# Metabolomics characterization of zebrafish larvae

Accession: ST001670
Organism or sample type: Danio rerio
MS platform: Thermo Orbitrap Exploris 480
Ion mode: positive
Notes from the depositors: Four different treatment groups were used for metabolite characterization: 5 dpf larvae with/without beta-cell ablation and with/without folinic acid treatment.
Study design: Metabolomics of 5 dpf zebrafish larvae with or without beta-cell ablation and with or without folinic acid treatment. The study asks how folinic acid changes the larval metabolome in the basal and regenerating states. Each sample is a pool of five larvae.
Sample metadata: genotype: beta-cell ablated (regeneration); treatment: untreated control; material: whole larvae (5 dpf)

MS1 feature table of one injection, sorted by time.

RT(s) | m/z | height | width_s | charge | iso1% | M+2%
141 | 332.279 | 1.0e5 | 6 | - | - | -
141 | 184.060 | 1.0e5 | 5 | - | - | -
141 | 758.626 | 9.9e4 | 9 | - | - | -
141 | 244.191 | 9.6e4 | 9 | - | - | -
141 | 254.096 | 8.4e4 | 4 | - | - | -
141 | 682.540 | 8.4e4 | 14 | - | - | -
141 | 341.316 | 8.4e4 | 5 | - | - | -
141 | 203.086 | 8.2e4 | 5 | - | - | -
141 | 339.217 | 8.1e4 | 8 | - | - | -
141 | 163.112 | 8.0e4 | 10 | - | - | -
141 | 263.201 | 8.0e4 | 12 | - | - | -
141 | 695.503 | 8.0e4 | 3 | - | - | -
141 | 312.182 | 8.0e4 | 4 | - | - | -
141 | 191.179 | 7.6e4 | 7 | - | - | -
141 | 368.264 | 6.9e5 | 6 | 1 | 22 | -
141 | 854.496 | 6.3e5 | 6 | 1 | 56 | -
141 | 356.280 | 5.6e5 | 7 | 1 | 21 | -
141 | 211.169 | 4.3e5 | 7 | - | - | -
141 | 193.159 | 3.8e5 | 6 | - | - | -
141 | 279.232 | 3.7e5 | 8 | 1 | 21 | -
141 | 291.195 | 2.3e5 | 9 | - | - | -
141 | 370.122 | 2.2e5 | 4 | - | - | -
141 | 239.128 | 1.8e5 | 10 | - | - | -
141 | 338.163 | 1.6e5 | 7 | - | - | -
141 | 212.118 | 1.6e5 | 6 | - | - | -
141 | 203.179 | 8.7e4 | 9 | - | - | -
142 | 294.264 | 3.4e5 | 7 | - | - | -
142 | 175.148 | 2.4e5 | 9 | - | - | -
142 | 221.154 | 1.8e5 | 12 | - | - | -
142 | 351.238 | 1.7e5 | 6 | - | - | -
142 | 738.507 | 1.6e5 | 14 | 1 | 48 | -
142 | 229.180 | 1.2e5 | 5 | - | - | -
142 | 324.274 | 1.0e5 | 6 | - | - | -
142 | 115.112 | 7.9e4 | 4 | - | - | -
143 | 274.165 | 7.4e5 | 6 | 1 | 14 | -
143 | 183.078 | 7.1e5 | 4 | - | - | -
143 | 400.306 | 7.1e5 | 7 | 1 | 21 | -
143 | 173.154 | 3.8e5 | 6 | - | - | -
143 | 294.243 | 3.8e5 | 8 | 1 | 21 | -
143 | 239.139 | 3.3e5 | 6 | - | - | -
143 | 246.170 | 2.8e5 | 5 | - | - | -
143 | 291.253 | 2.2e5 | 7 | - | - | -
143 | 197.154 | 2.1e5 | 7 | - | - | -
143 | 193.122 | 1.9e5 | 13 | - | - | -
143 | 293.196 | 1.9e5 | 5 | - | - | -
143 | 241.143 | 1.7e5 | 24 | - | - | -
143 | 418.235 | 1.7e5 | 5 | - | - | -
143 | 257.175 | 1.7e5 | 10 | - | - | -
143 | 804.680 | 1.7e5 | 16 | - | - | -
143 | 759.629 | 1.5e5 | 10 | - | - | -
143 | 278.248 | 1.5e5 | 6 | - | - | -
143 | 280.249 | 1.5e5 | 7 | - | - | -
143 | 383.279 | 1.4e5 | 7 | - | - | -
143 | 284.222 | 1.3e5 | 9 | - | - | -
143 | 123.080 | 1.3e5 | 12 | - | - | -
143 | 316.175 | 1.3e5 | 12 | - | - | -
143 | 460.194 | 1.2e5 | 7 | - | - | -
143 | 230.175 | 1.2e5 | 12 | - | - | -
143 | 224.063 | 1.2e5 | 12 | - | - | -
143 | 228.159 | 1.2e5 | 14 | - | - | -
143 | 803.676 | 1.2e5 | 13 | - | - | -
143 | 161.132 | 1.1e5 | 16 | - | - | -
143 | 310.238 | 1.1e5 | 9 | - | - | -
143 | 331.075 | 1.1e5 | 22 | - | - | -
143 | 285.170 | 1.0e5 | 18 | - | - | -
143 | 261.221 | 1.0e5 | 4 | - | - | -
143 | 273.254 | 9.6e4 | 7 | - | - | -
143 | 324.289 | 9.2e4 | 5 | - | - | -
143 | 581.595 | 9.0e4 | 8 | - | - | -
143 | 292.227 | 8.5e4 | 5 | - | - | -
143 | 172.170 | 8.2e4 | 4 | - | - | -
143 | 211.108 | 8.1e4 | 3 | - | - | -
143 | 480.157 | 7.4e5 | 8 | 1 | 35 | 23
143 | 463.131 | 7.2e5 | 7 | 1 | 40 | 26
143 | 445.120 | 3.3e5 | 6 | - | - | -
143 | 308.280 | 3.0e5 | 7 | - | - | -
143 | 774.649 | 2.6e5 | 12 | - | - | -
143 | 322.078 | 2.4e5 | 11 | - | - | -
143 | 299.062 | 2.4e5 | 8 | - | - | -
143 | 302.196 | 2.4e5 | 11 | - | - | -
143 | 312.253 | 2.3e5 | 7 | - | - | -
143 | 254.175 | 2.3e5 | 7 | - | - | -
143 | 372.102 | 2.2e5 | 9 | - | - | -
143 | 255.123 | 2.1e5 | 7 | - | - | -
143 | 269.211 | 2.0e5 | 16 | - | - | -
143 | 179.143 | 2.0e5 | 7 | - | - | -
143 | 522.249 | 2.0e5 | 6 | - | - | -
143 | 277.237 | 1.9e5 | 6 | - | - | -
143 | 582.599 | 1.9e5 | 11 | - | - | -
143 | 400.233 | 1.7e5 | 5 | - | - | -
143 | 167.107 | 1.6e5 | 8 | - | - | -
143 | 235.169 | 1.6e5 | 12 | - | - | -
143 | 446.121 | 1.6e5 | 7 | - | - | -
143 | 310.222 | 1.6e5 | 6 | - | - | -
143 | 167.055 | 1.5e5 | 7 | - | - | -
143 | 248.059 | 1.5e5 | 8 | - | - | -
143 | 637.306 | 1.4e5 | 7 | - | - | -
143 | 373.098 | 1.4e5 | 7 | - | - | -
143 | 179.107 | 1.4e5 | 16 | - | - | -
143 | 197.117 | 1.3e5 | 26 | - | - | -
143 | 297.170 | 1.2e5 | 13 | - | - | -
143 | 368.210 | 1.2e5 | 4 | - | - | -
143 | 300.110 | 1.2e5 | 5 | - | - | -
143 | 773.646 | 1.2e5 | 12 | - | - | -
143 | 219.138 | 1.1e5 | 14 | - | - | -
143 | 149.045 | 1.1e5 | 12 | - | - | -
143 | 194.081 | 1.1e5 | 5 | - | - | -
143 | 338.290 | 1.1e5 | 6 | - | - | -
143 | 262.165 | 1.0e5 | 5 | - | - | -
143 | 302.069 | 1.0e5 | 3 | - | - | -
143 | 612.628 | 1.0e5 | 12 | - | - | -
143 | 314.269 | 1.0e5 | 12 | - | - | -
143 | 143.107 | 9.9e4 | 4 | - | - | -
143 | 215.164 | 9.6e4 | 4 | - | - | -
143 | 230.139 | 9.5e4 | 12 | - | - | -
143 | 281.051 | 9.5e4 | 5 | - | - | -
143 | 370.295 | 9.3e4 | 11 | - | - | -
143 | 374.217 | 8.9e4 | 14 | - | - | -
143 | 190.071 | 8.8e4 | 11 | - | - | -
143 | 447.117 | 8.8e4 | 4 | - | - | -
143 | 351.216 | 8.7e4 | 14 | - | - | -
143 | 263.237 | 8.6e4 | 8 | - | - | -
143 | 295.154 | 8.6e4 | 5 | - | - | -
143 | 304.212 | 7.7e4 | 5 | - | - | -
143 | 414.322 | 7.6e4 | 7 | - | - | -
144 | 654.332 | 3.2e5 | 7 | 1 | 41 | -
144 | 239.164 | 3.1e5 | 9 | - | - | -
144 | 301.119 | 2.7e5 | 5 | - | - | -
144 | 269.138 | 2.6e5 | 7 | - | - | -
144 | 211.133 | 2.0e5 | 15 | - | - | -
144 | 440.358 | 1.8e5 | 8 | - | - | -
144 | 286.165 | 1.8e5 | 7 | - | - | -
144 | 382.280 | 1.6e5 | 7 | - | - | -
144 | 352.306 | 1.6e5 | 7 | - | - | -
144 | 183.138 | 1.5e5 | 10 | - | - | -
144 | 420.278 | 1.4e5 | 5 | - | - | -
144 | 271.154 | 1.4e5 | 14 | - | - | -
144 | 207.138 | 1.3e5 | 14 | - | - | -
144 | 165.127 | 1.3e5 | 8 | - | - | -
144 | 310.168 | 1.2e5 | 11 | - | - | -
144 | 251.128 | 1.1e5 | 12 | - | - | -
144 | 335.102 | 1.1e5 | 3 | - | - | -
144 | 235.133 | 1.0e5 | 16 | - | - | -
144 | 322.295 | 9.9e4 | 5 | - | - | -
144 | 335.279 | 9.8e4 | 7 | - | - | -
144 | 257.138 | 9.0e4 | 7 | - | - | -
144 | 373.140 | 8.8e4 | 5 | - | - | -
144 | 590.390 | 8.4e4 | 3 | - | - | -
144 | 149.096 | 8.1e4 | 9 | - | - | -
145 | 280.263 | 5.4e5 | 10 | - | - | -
145 | 308.153 | 2.5e5 | 5 | - | - | -
145 | 212.165 | 2.0e5 | 8 | - | - | -
145 | 396.332 | 1.5e5 | 6 | - | - | -
145 | 243.159 | 1.5e5 | 10 | - | - | -
145 | 260.186 | 1.2e5 | 15 | - | - | -
145 | 384.148 | 1.1e5 | 3 | - | - | -
145 | 814.558 | 8.9e4 | 16 | - | - | -
145 | 409.133 | 2.0e5 | 5 | - | - | -
145 | 179.064 | 1.8e5 | 9 | - | - | -
145 | 366.194 | 1.7e5 | 5 | - | - | -
145 | 288.181 | 1.7e5 | 7 | - | - | -
145 | 244.154 | 1.6e5 | 10 | - | - | -
145 | 260.149 | 1.6e5 | 6 | - | - | -
145 | 422.130 | 1.6e5 | 5 | - | - | -
145 | 500.379 | 1.4e5 | 7 | - | - | -
145 | 216.159 | 1.4e5 | 8 | - | - | -
145 | 360.238 | 1.3e5 | 15 | - | - | -
145 | 428.231 | 1.2e5 | 6 | - | - | -
145 | 153.091 | 1.1e5 | 13 | - | - | -
145 | 343.129 | 1.1e5 | 3 | - | - | -
145 | 220.097 | 1.0e5 | 3 | - | - | -
145 | 296.152 | 9.8e4 | 12 | - | - | -
145 | 195.102 | 9.8e4 | 15 | - | - | -
145 | 244.227 | 9.6e4 | 5 | - | - | -
145 | 764.551 | 9.0e4 | 24 | - | - | -
146 | 278.142 | 4.8e5 | 5 | - | - | -
146 | 292.158 | 4.7e5 | 5 | - | - | -
146 | 272.149 | 3.9e5 | 10 | - | - | -
146 | 356.073 | 2.7e5 | 5 | - | - | -
146 | 263.164 | 2.1e5 | 13 | - | - | -
146 | 484.384 | 1.8e5 | 7 | 1 | 39 | -
146 | 242.175 | 1.2e5 | 7 | - | - | -
146 | 336.148 | 1.1e5 | 6 | - | - | -
146 | 240.080 | 1.1e5 | 3 | - | - | -
146 | 346.187 | 9.1e4 | 20 | - | - | -
146 | 430.280 | 8.6e4 | 5 | - | - | -
146 | 202.107 | 7.6e4 | 3 | - | - | -
147 | 446.095 | 5.1e5 | 5 | 1 | 17 | -
147 | 316.212 | 4.0e5 | 8 | - | - | -
147 | 324.238 | 3.5e5 | 5 | 1 | 22 | -
147 | 528.411 | 2.4e5 | 7 | - | - | -
147 | 230.048 | 2.4e5 | 4 | - | - | -
147 | 572.437 | 1.9e5 | 7 | - | - | -
147 | 213.112 | 1.7e5 | 8 | - | - | -
147 | 832.512 | 1.7e5 | 7 | 1 | 66 | -
147 | 290.196 | 1.5e5 | 9 | - | - | -
147 | 508.233 | 1.2e5 | 5 | - | - | -
147 | 198.149 | 1.2e5 | 7 | - | - | -
147 | 169.122 | 1.2e5 | 18 | - | - | -
147 | 254.248 | 1.1e5 | 8 | - | - | -
147 | 319.193 | 1.1e5 | 5 | - | - | -
147 | 344.134 | 1.1e5 | 4 | - | - | -
147 | 151.112 | 8.8e4 | 13 | - | - | -
147 | 231.123 | 8.4e4 | 5 | - | - | -
148 | 230.211 | 5.6e5 | 5 | 1 | 17 | -
148 | 796.542 | 5.4e5 | 7 | 1 | 45 | 15
148 | 329.232 | 9.3e4 | 11 | - | - | -
148 | 660.490 | 9.2e4 | 5 | - | - | -
148 | 442.338 | 2.8e5 | 6 | 1 | 29 | -
148 | 517.331 | 2.4e5 | 5 | 1 | 48 | -
148 | 208.170 | 2.4e5 | 5 | - | - | -
148 | 293.150 | 1.9e5 | 5 | - | - | -
148 | 318.191 | 1.8e5 | 16 | - | - | -
148 | 97.065 | 1.7e5 | 14 | - | - | -
148 | 884.595 | 1.4e5 | 9 | 1 | 62 | -
148 | 364.178 | 1.3e5 | 3 | - | - | -
148 | 180.102 | 1.3e5 | 6 | - | - | -
148 | 225.148 | 1.2e5 | 20 | - | - | -
148 | 620.366 | 1.2e5 | 4 | - | - | -
148 | 264.196 | 1.1e5 | 6 | - | - | -
148 | 346.223 | 1.0e5 | 26 | - | - | -
148 | 720.525 | 8.2e4 | 11 | - | - | -
149 | 290.160 | 4.1e5 | 7 | - | - | -
149 | 840.568 | 3.7e5 | 7 | 1 | 51 | -
149 | 303.073 | 3.6e5 | 7 | - | - | -
149 | 313.085 | 3.4e5 | 5 | - | - | -
149 | 451.314 | 3.0e5 | 6 | 2 | 67 | -
149 | 782.497 | 2.6e5 | 6 | 1 | 44 | -
149 | 317.113 | 2.4e5 | 4 | - | - | -
149 | 202.144 | 1.6e5 | 5 | - | - | -
149 | 464.283 | 1.6e5 | 3 | - | - | -
149 | 319.284 | 1.5e5 | 8 | - | - | -
149 | 616.463 | 1.4e5 | 7 | - | - | -
149 | 345.185 | 1.2e5 | 4 | - | - | -
149 | 598.621 | 1.2e5 | 14 | - | - | -
149 | 524.228 | 1.2e5 | 6 | - | - | -
150 | 77.039 | 5.4e5 | 4 | - | - | -
150 | 898.544 | 4.0e5 | 6 | 1 | 50 | -
150 | 359.236 | 3.6e5 | 7 | - | - | -
150 | 319.068 | 3.3e5 | 5 | - | - | -
150 | 193.101 | 2.9e5 | 5 | - | - | -
150 | 367.269 | 2.8e5 | 6 | - | - | -
150 | 185.038 | 2.8e5 | 5 | - | - | -
150 | 198.185 | 2.8e5 | 7 | - | - | -
150 | 168.035 | 2.5e5 | 7 | - | - | -
150 | 380.337 | 2.3e5 | 9 | - | - | -
150 | 495.340 | 2.1e5 | 7 | - | - | -
150 | 272.222 | 2.1e5 | 5 | - | - | -
150 | 254.212 | 1.5e5 | 5 | - | - | -
150 | 621.488 | 1.4e5 | 5 | - | - | -
150 | 77.037 | 1.3e5 | 6 | - | - | -
150 | 469.393 | 1.3e5 | 5 | - | - | -
150 | 152.040 | 1.2e5 | 5 | - | - | -
150 | 389.251 | 1.1e5 | 3 | - | - | -
150 | 540.259 | 1.1e5 | 5 | - | - | -
150 | 647.503 | 1.0e5 | 5 | - | - | -
150 | 370.189 | 9.0e4 | 7 | - | - | -
150 | 182.081 | 8.4e4 | 9 | - | - | -
150 | 335.294 | 7.8e4 | 7 | - | - | -
150 | 203.086 | 7.6e4 | 4 | - | - | -
150 | 384.296 | 6.9e5 | 7 | 1 | 25 | -
150 | 151.033 | 4.9e5 | 7 | - | - | -
150 | 274.111 | 4.1e5 | 5 | - | - | -
150 | 473.327 | 2.8e5 | 7 | 2 | 53 | -
150 | 201.015 | 2.2e5 | 4 | - | - | -
150 | 304.081 | 2.1e5 | 5 | - | - | -
150 | 249.170 | 1.9e5 | 7 | - | - | -
150 | 274.201 | 1.7e5 | 13 | - | - | -
150 | 866.620 | 1.3e5 | 10 | - | - | -
150 | 207.159 | 8.0e4 | 5 | - | - | -
151 | 424.363 | 4.0e5 | 9 | 1 | 27 | -
151 | 343.259 | 3.4e5 | 6 | - | - | -
151 | 366.003 | 2.3e5 | 8 | - | - | -
151 | 336.202 | 2.2e5 | 6 | - | - | -
151 | 223.133 | 2.1e5 | 16 | - | - | -
151 | 285.080 | 1.5e5 | 5 | - | - | -
151 | 283.154 | 1.4e5 | 19 | - | - | -
151 | 517.353 | 1.4e5 | 9 | 2 | 68 | -
151 | 363.310 | 1.3e5 | 8 | - | - | -
151 | 792.518 | 1.2e5 | 8 | - | - | -
151 | 278.160 | 1.0e5 | 5 | - | - | -
151 | 163.148 | 8.9e4 | 6 | - | - | -
152 | 155.054 | 4.5e5 | 4 | - | - | -
152 | 512.416 | 4.5e5 | 8 | 1 | 35 | -
152 | 468.390 | 4.4e5 | 8 | - | - | -
152 | 791.675 | 2.6e5 | 12 | - | - | -
152 | 336.311 | 2.5e5 | 8 | - | - | -
152 | 290.142 | 2.2e5 | 13 | - | - | -
152 | 790.672 | 2.0e5 | 14 | - | - | -
152 | 807.573 | 1.8e5 | 6 | - | - | -
152 | 181.159 | 1.6e5 | 9 | - | - | -
152 | 495.842 | 1.6e5 | 7 | - | - | -
152 | 251.139 | 1.6e5 | 6 | - | - | -
152 | 301.165 | 1.6e5 | 5 | - | - | -
152 | 601.472 | 1.4e5 | 5 | - | - | -
152 | 229.143 | 1.4e5 | 16 | - | - | -
152 | 371.004 | 1.2e5 | 9 | - | - | -
152 | 340.233 | 1.1e5 | 8 | - | - | -
152 | 350.326 | 1.1e5 | 9 | - | - | -
152 | 119.060 | 1.0e5 | 6 | - | - | -
152 | 89.835 | 1.0e5 | 8 | - | - | -
152 | 526.432 | 8.1e4 | 7 | - | - | -
152 | 420.332 | 7.9e4 | 6 | - | - | -
152 | 331.129 | 7.6e4 | 3 | - | - | -
152 | 455.051 | 4.3e5 | 5 | 1 | 26 | -
152 | 155.107 | 2.4e5 | 9 | - | - | -
152 | 169.086 | 1.9e5 | 8 | - | - | -
152 | 109.101 | 1.7e5 | 7 | - | - | -
152 | 262.165 | 1.1e5 | 7 | - | - | -
152 | 409.245 | 9.7e4 | 5 | - | - | -
152 | 115.075 | 8.1e4 | 16 | - | - | -
153 | 173.117 | 1.4e5 | 8 | - | - | -
153 | 256.227 | 1.2e5 | 5 | - | - | -
153 | 482.405 | 1.1e5 | 5 | - | - | -
153 | 539.367 | 8.2e4 | 8 | 2 | 92 | -
153 | 391.167 | 7.7e4 | 4 | - | - | -
154 | 600.468 | 3.3e5 | 7 | - | - | -
154 | 806.570 | 3.0e5 | 5 | - | - | -
154 | 276.126 | 1.5e5 | 7 | - | - | -
154 | 135.055 | 1.2e5 | 5 | - | - | -
154 | 606.348 | 8.5e4 | 3 | - | - | -
154 | 784.509 | 7.6e4 | 7 | - | - | -
154 | 810.524 | 7.7e5 | 12 | 1 | 42 | -
154 | 326.254 | 7.7e5 | 5 | 1 | 14 | -
154 | 857.517 | 5.0e5 | 5 | 1 | 53 | -
154 | 556.442 | 4.1e5 | 8 | 1 | 36 | -
154 | 256.264 | 2.9e5 | 7 | - | - | -
154 | 87.625 | 2.4e5 | 6 | - | - | -
154 | 644.495 | 2.4e5 | 8 | 1 | 60 | -
154 | 345.220 | 2.3e5 | 8 | - | - | -
154 | 786.601 | 2.2e5 | 6 | 1 | 51 | -
154 | 202.180 | 2.2e5 | 5 | - | - | -
154 | 688.521 | 1.9e5 | 7 | - | - | -
154 | 599.625 | 1.9e5 | 11 | - | - | -
154 | 788.658 | 1.8e5 | 8 | - | - | -
154 | 808.583 | 1.5e5 | 11 | - | - | -
154 | 324.993 | 1.4e5 | 5 | - | - | -
154 | 863.636 | 1.4e5 | 19 | - | - | -
154 | 860.538 | 1.4e5 | 14 | - | - | -
154 | 100.063 | 1.2e5 | 7 | - | - | -
154 | 304.212 | 1.2e5 | 6 | - | - | -
154 | 776.573 | 1.1e5 | 5 | - | - | -
154 | 204.105 | 1.1e5 | 7 | - | - | -
154 | 342.118 | 1.1e5 | 7 | - | - | -
154 | 247.154 | 1.1e5 | 5 | - | - | -
154 | 315.163 | 1.0e5 | 3 | - | - | -
154 | 438.231 | 9.5e4 | 5 | - | - | -
154 | 733.553 | 8.4e4 | 7 | - | - | -
154 | 537.149 | 7.9e4 | 10 | - | - | -
154 | 331.209 | 7.8e4 | 4 | - | - | -
155 | 555.177 | 6.2e5 | 10 | - | - | -
155 | 257.222 | 5.8e5 | 5 | 1 | 18 | -
155 | 822.528 | 5.1e5 | 9 | 1 | 51 | -
155 | 649.519 | 4.2e5 | 7 | 1 | 50 | -
155 | 888.560 | 4.0e5 | 7 | 1 | 48 | -
155 | 372.102 | 3.1e5 | 9 | - | - | -
155 | 240.196 | 2.6e5 | 5 | - | - | -
155 | 325.249 | 2.2e5 | 4 | - | - | -
155 | 183.101 | 2.2e5 | 9 | - | - | -
155 | 774.601 | 2.0e5 | 14 | 1 | 49 | -
155 | 557.174 | 1.9e5 | 11 | - | - | -
155 | 611.504 | 1.8e5 | 7 | 1 | 40 | -
155 | 344.228 | 1.7e5 | 5 | - | - | -
155 | 758.570 | 1.7e5 | 7 | 1 | 45 | -
155 | 258.206 | 1.6e5 | 5 | - | - | -
155 | 228.079 | 1.6e5 | 5 | - | - | -
155 | 300.202 | 1.4e5 | 5 | - | - | -
155 | 370.280 | 1.3e5 | 5 | - | - | -
155 | 210.103 | 1.2e5 | 4 | - | - | -
155 | 182.154 | 1.2e5 | 4 | - | - | -
155 | 388.254 | 1.1e5 | 4 | - | - | -
155 | 283.175 | 8.0e4 | 3 | - | - | -
155 | 637.519 | 7.6e4 | 5 | - | - | -
156 | 432.280 | 8.7e4 | 4 | - | - | -
156 | 239.149 | 7.8e4 | 11 | - | - | -
156 | 257.995 | 3.2e5 | 16 | - | - | -
156 | 373.098 | 1.8e5 | 10 | 1 | 25 | -
156 | 242.212 | 9.6e4 | 5 | - | - | -
157 | 566.336 | 7.8e5 | 5 | 1 | 41 | 8
157 | 255.997 | 7.0e5 | 16 | - | - | -
157 | 876.558 | 6.9e5 | 9 | 1 | 50 | -
157 | 188.082 | 6.3e5 | 5 | 1 | 12 | -
157 | 224.038 | 4.8e5 | 6 | 1 | 11 | -
157 | 556.174 | 4.4e5 | 9 | - | - | -
157 | 599.504 | 4.4e5 | 7 | 1 | 47 | -
157 | 266.106 | 3.5e5 | 5 | - | - | -
157 | 581.240 | 3.3e5 | 5 | 1 | 51 | -
157 | 859.531 | 2.6e5 | 8 | - | - | -
157 | 732.550 | 2.0e5 | 9 | - | - | -
157 | 746.569 | 1.4e5 | 14 | 1 | 47 | -
157 | 486.379 | 1.2e5 | 5 | - | - | -
157 | 415.321 | 1.1e5 | 5 | - | - | -
157 | 397.310 | 1.1e5 | 3 | - | - | -
157 | 564.320 | 1.1e5 | 5 | - | - | -
157 | 149.023 | 1.0e5 | 14 | - | - | -
157 | 178.044 | 8.7e4 | 4 | - | - | -
157 | 871.532 | 8.3e4 | 5 | - | - | -
157 | 848.542 | 8.1e4 | 6 | - | - | -
157 | 408.115 | 8.0e4 | 3 | - | - | -
158 | 137.071 | 6.6e5 | 4 | - | - | -
